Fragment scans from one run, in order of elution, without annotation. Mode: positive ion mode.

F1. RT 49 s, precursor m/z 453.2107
101.1082 (1), 102.0686 (2), 111.0754 (1), 124.0807 (2), 132.0710 (2), 133.0851 (5), 135.0897 (2), 141.0202 (2), 142.0894 (2), 147.1179 (2), 164.9282 (1), 166.0874 (2), 177.1137 (2), 204.0085 (1), 222.0101 (1), 269.0863 (1), 341.2348 (2), 364.0743 (1), 371.2381 (2), 393.2109 (3), 394.2098 (4), 415.0977 (2), 425.2890 (2), 450.2529 (2), 450.7436 (1), 451.1342 (2), 451.2145 (35), 453.2096 (100)

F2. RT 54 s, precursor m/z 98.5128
87.0045 (100), 88.0047 (10), 88.0238 (21), 96.0097 (74)

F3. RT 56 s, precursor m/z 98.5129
87.0046 (100), 87.0611 (4), 87.1090 (23), 88.9301 (16), 90.9460 (9), 96.0097 (71)

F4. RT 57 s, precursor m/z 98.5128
78.0003 (7), 87.0051 (41), 87.1087 (4), 88.0230 (5), 95.0157 (7), 96.0100 (100)

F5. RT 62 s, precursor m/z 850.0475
245.9378 (13), 299.9225 (5), 543.9683 (4), 563.9676 (3), 675.9757 (9), 808.0008 (100), 809.0046 (16), 850.0507 (9)

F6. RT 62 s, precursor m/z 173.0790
80.0566 (7), 81.0718 (5), 84.9600 (17), 93.0239 (8), 122.0190 (10), 126.9727 (5), 127.8899 (7), 128.0446 (6), 128.1007 (6), 130.9679 (9), 132.0009 (5), 139.9643 (5), 146.9598 (6), 148.9767 (18), 149.9426 (4), 149.9864 (5), 150.0113 (22), 155.1012 (4), 156.1056 (8), 156.1339 (6), 159.9731 (6), 162.0919 (3), 167.9507 (9), 173.0777 (100)

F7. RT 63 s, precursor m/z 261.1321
91.0501 (6), 101.9543 (9), 103.0533 (12), 103.9493 (4), 129.0678 (8), 137.0161 (8), 145.1188 (7), 145.9650 (10), 146.9022 (4), 167.9205 (7), 173.0147 (9), 174.0059 (5), 178.9200 (7), 179.1745 (6), 179.9785 (8), 181.0405 (4), 196.9251 (8), 205.0337 (12), 216.0353 (7), 219.2167 (10), 223.9024 (4), 227.1789 (8), 241.2339 (7), 242.0782 (9), 253.0594 (9), 255.0253 (10), 261.1288 (100)

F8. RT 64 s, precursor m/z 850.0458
236.9622 (3), 243.9417 (4), 245.9372 (6), 246.9231 (3), 247.9345 (4), 299.9310 (4), 337.9450 (3), 471.9584 (4), 543.9639 (5), 563.9772 (4), 675.9821 (10), 807.9985 (100), 809.0078 (15), 810.0088 (4), 850.0478 (12)

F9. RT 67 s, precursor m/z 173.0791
84.9614 (6), 85.9636 (4), 86.0985 (5), 90.9037 (5), 95.0848 (5), 99.0026 (7), 100.0477 (8), 102.9700 (7), 109.0990 (9), 114.0910 (5), 114.1242 (4), 115.9759 (4), 125.0914 (5), 126.1034 (7), 128.1069 (12), 129.0946 (4), 130.9666 (6), 133.0192 (5), 138.9924 (5), 147.1369 (5), 148.9781 (13), 149.9426 (10), 150.0151 (23), 151.9872 (6), 165.0433 (6), 167.9555 (6), 168.0234 (5), 173.0800 (100)

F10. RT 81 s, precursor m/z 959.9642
182.9739 (8), 187.9591 (9), 245.9322 (11), 246.9199 (11), 269.9507 (9), 302.9255 (10), 401.9687 (8), 413.9077 (11), 420.4209 (13), 473.9417 (19), 489.0997 (10), 489.7411 (9), 508.9225 (8), 541.7816 (9), 542.8582 (12), 575.4193 (16), 579.7906 (12), 579.9312 (13), 622.0563 (9), 648.9570 (8), 673.2094 (9), 693.9549 (25), 753.5412 (9), 789.9169 (8), 796.2280 (10), 825.9729 (38), 940.9878 (8), 957.9910 (100)

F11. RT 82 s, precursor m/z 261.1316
89.9385 (11), 114.0918 (17), 129.9764 (15), 135.0099 (4), 137.0133 (13), 168.9247 (7), 176.1177 (4), 200.9794 (13), 203.0755 (17), 213.9280 (12), 215.0987 (20), 223.0506 (15), 225.1497 (14), 226.8872 (15), 232.9395 (8), 257.0833 (13), 261.1342 (100)

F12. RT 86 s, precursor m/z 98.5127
86.0118 (9), 87.0045 (100), 88.0248 (6), 94.9909 (5), 95.0134 (9), 96.0096 (26)

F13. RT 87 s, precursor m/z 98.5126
79.0163 (17), 86.0042 (7), 87.0044 (100), 88.0234 (11), 88.9987 (7), 90.9454 (4), 94.0047 (5), 96.0088 (100)

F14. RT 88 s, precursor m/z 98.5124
87.0056 (72), 87.0289 (11), 88.0231 (15), 90.9426 (12), 92.9472 (3), 95.0323 (11), 96.0093 (100)

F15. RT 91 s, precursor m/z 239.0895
85.0970 (8), 89.0595 (27), 120.0361 (13), 130.0863 (6), 142.9721 (8), 146.9831 (10), 153.0173 (9), 165.0572 (8), 168.9268 (14), 175.1202 (9), 176.9665 (8), 177.0214 (8), 179.1305 (5), 185.0310 (8), 193.0117 (9), 193.9283 (7), 195.0978 (8), 203.9350 (10), 204.9438 (16), 206.9394 (3), 215.9307 (6), 216.0366 (11), 221.1270 (8), 239.0884 (100)

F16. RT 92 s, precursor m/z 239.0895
89.0586 (13), 93.0710 (7), 99.1143 (11), 127.9819 (8), 131.0665 (9), 133.0859 (27), 142.0313 (9), 163.0768 (21), 168.9281 (9), 175.1227 (8), 175.9778 (8), 176.0697 (7), 178.0848 (8), 180.1044 (9), 183.9114 (8), 186.9286 (8), 195.1302 (9), 201.9226 (8), 207.0564 (10), 214.9233 (16), 216.0383 (12), 220.9048 (11), 221.0002 (16), 221.1279 (10), 232.9359 (9), 233.0778 (11), 233.9374 (12), 239.0901 (100)

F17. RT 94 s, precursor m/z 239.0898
84.9602 (41), 89.0623 (28), 99.0158 (11), 102.0591 (50), 103.0761 (25), 114.9587 (35), 123.0941 (39), 125.0960 (33), 133.0831 (100), 137.0557 (45), 145.0080 (38), 172.9522 (24), 178.1238 (42), 188.0262 (30), 199.0079 (35), 201.9148 (30), 202.0322 (23), 211.1057 (33), 212.0359 (30), 215.9157 (70), 221.0026 (21), 232.9308 (32)

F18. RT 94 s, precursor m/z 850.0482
173.9904 (3), 183.9521 (3), 227.9275 (4), 245.9368 (13), 246.9256 (4), 248.9184 (4), 319.9398 (4), 359.9401 (4), 543.9543 (3), 564.9612 (3), 675.9793 (13), 807.9990 (100), 809.0037 (19), 850.0538 (10)

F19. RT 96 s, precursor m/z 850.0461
183.9542 (4), 185.9500 (5), 227.9260 (4), 243.9397 (6), 245.9391 (12), 246.9218 (6), 247.9330 (4), 563.9669 (4), 675.9819 (13), 694.0038 (3), 695.9879 (3), 808.0013 (100), 809.0096 (20), 850.0457 (11)

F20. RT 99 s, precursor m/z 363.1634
112.1201 (4), 120.0806 (4), 122.9131 (4), 143.0636 (4), 149.0236 (4), 158.0062 (4), 166.9820 (6), 193.1005 (5), 216.9570 (4), 218.0611 (4), 219.1486 (4), 232.8667 (5), 233.0819 (5), 255.2315 (5), 261.8508 (5), 262.0704 (3), 276.9694 (4), 288.0807 (4), 305.1603 (18), 305.8678 (4), 306.1608 (6), 308.3223 (4), 323.8572 (3), 331.1245 (4), 343.1119 (4), 360.7933 (4), 361.1834 (8), 363.1624 (100)

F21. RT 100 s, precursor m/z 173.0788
89.9425 (10), 90.9025 (11), 101.0591 (11), 125.9578 (12), 126.9985 (10), 131.9315 (13), 137.0482 (10), 148.9769 (30), 149.9447 (30), 150.0179 (10), 155.9720 (11), 170.9787 (24), 173.0787 (100)

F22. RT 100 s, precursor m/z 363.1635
95.0848 (4), 149.0210 (6), 151.0764 (3), 159.0961 (3), 163.0304 (6), 165.0669 (4), 167.9197 (3), 181.0379 (4), 189.9760 (3), 193.1010 (3), 202.1612 (3), 226.8938 (2), 228.8858 (3), 247.0538 (3), 247.0942 (3), 255.2315 (4), 264.0083 (3), 283.2680 (3), 291.9101 (3), 303.0333 (3), 305.1541 (17), 306.1589 (5), 315.8655 (3), 337.2061 (8), 357.2181 (3), 361.1662 (5), 361.3315 (4), 363.1632 (100)

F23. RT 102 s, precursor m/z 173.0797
83.0885 (7), 84.9607 (11), 102.9460 (3), 109.1044 (8), 125.9602 (7), 126.9986 (9), 131.9295 (5), 148.9801 (5), 149.9393 (7), 150.0189 (33), 151.0113 (5), 155.0676 (6), 156.0640 (3), 156.1024 (5), 167.9543 (6), 169.0647 (3), 169.9456 (5), 173.0787 (100)

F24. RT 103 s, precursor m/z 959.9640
126.0940 (14), 132.9982 (11), 176.9875 (10), 223.0992 (17), 246.9273 (13), 258.9646 (13), 285.0161 (10), 355.0827 (13), 356.0726 (9), 386.7173 (14), 386.9209 (13), 453.9320 (15), 477.9845 (12), 509.0945 (19), 521.4153 (14), 581.9287 (9), 685.4103 (27), 706.2391 (13), 713.9617 (22), 730.0631 (13), 770.0135 (10), 791.3121 (11), 825.9456 (11), 886.7580 (11), 901.9850 (10), 916.0001 (10), 949.9934 (9), 957.9928 (100)

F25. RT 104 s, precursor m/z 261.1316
84.9620 (5), 132.9949 (7), 150.9815 (5), 151.0324 (4), 167.9776 (4), 171.0257 (4), 173.0221 (4), 176.9914 (3), 186.9864 (6), 197.1239 (6), 198.1392 (4), 200.9784 (4), 203.9384 (3), 206.0487 (3), 216.0300 (4), 217.0159 (6), 233.0756 (3), 234.9831 (4), 235.0508 (4), 237.0036 (5), 237.9948 (4), 238.9811 (6), 245.1584 (3), 256.8849 (4), 259.1105 (4), 261.1283 (100)

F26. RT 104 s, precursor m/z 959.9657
114.0174 (12), 170.9949 (11), 207.0695 (7), 212.9188 (11), 238.9580 (8), 247.9310 (8), 270.0016 (8), 279.1692 (7), 299.9288 (8), 335.9263 (12), 341.9291 (13), 388.7243 (16), 465.9469 (14), 509.7133 (10), 523.2826 (12), 581.9355 (8), 586.6292 (13), 599.3180 (11), 662.2655 (8), 687.5195 (12), 698.3606 (11), 763.9408 (8), 813.7700 (12), 826.9637 (15), 847.9550 (10), 911.9716 (9), 957.9975 (100), 959.9591 (13)

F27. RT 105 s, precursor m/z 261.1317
93.0682 (8), 113.0694 (6), 121.0647 (10), 156.0342 (5), 160.0780 (5), 164.9184 (9), 167.0716 (4), 169.0154 (10), 176.0214 (5), 179.9189 (4), 179.9734 (4), 187.0315 (6), 192.9920 (5), 206.0440 (7), 212.1351 (8), 217.1692 (8), 222.9393 (5), 223.8135 (3), 224.0879 (4), 225.0529 (7), 237.1248 (8), 239.0000 (4), 243.1768 (7), 258.2482 (4), 261.1307 (100)

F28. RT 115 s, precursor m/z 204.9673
101.9405 (57), 114.0678 (35), 118.9462 (54), 119.0038 (51), 125.0016 (34), 128.9535 (74), 131.9964 (31), 134.9755 (69), 143.9884 (60), 144.9321 (69), 145.0189 (48), 145.0418 (57), 145.9401 (40), 158.9364 (54), 162.9437 (32), 163.0264 (100), 163.9405 (37), 179.0041 (29), 180.9486 (80), 181.9481 (38), 183.2325 (20), 186.0540 (69), 186.9552 (92), 189.1383 (63), 190.9604 (55), 195.0525 (38), 196.0700 (82), 204.9659 (78)

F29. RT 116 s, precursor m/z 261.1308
98.9712 (29), 112.0415 (22), 112.9922 (80), 121.0895 (100), 136.0868 (69), 147.0643 (57), 162.9696 (37), 169.0179 (73), 188.1171 (41), 196.9235 (45), 207.0223 (67), 208.0060 (51), 215.9432 (45), 223.0585 (88), 224.9854 (71), 232.0269 (57), 237.9894 (41), 239.0389 (35), 258.2605 (43)

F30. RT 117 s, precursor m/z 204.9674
78.9980 (37), 103.0406 (57), 128.9525 (34), 133.0156 (39), 144.9765 (58), 145.0200 (49), 153.9513 (47), 154.9415 (37), 163.0325 (77), 163.9422 (49), 177.9785 (34), 178.9669 (40), 181.9485 (27), 182.0456 (47), 183.0168 (58), 183.0822 (100), 189.0413 (45), 198.9492 (28)

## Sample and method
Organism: Homo sapiens
Acquired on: maXis
Sample: method: maXis QTOF LC-MS
Dataset: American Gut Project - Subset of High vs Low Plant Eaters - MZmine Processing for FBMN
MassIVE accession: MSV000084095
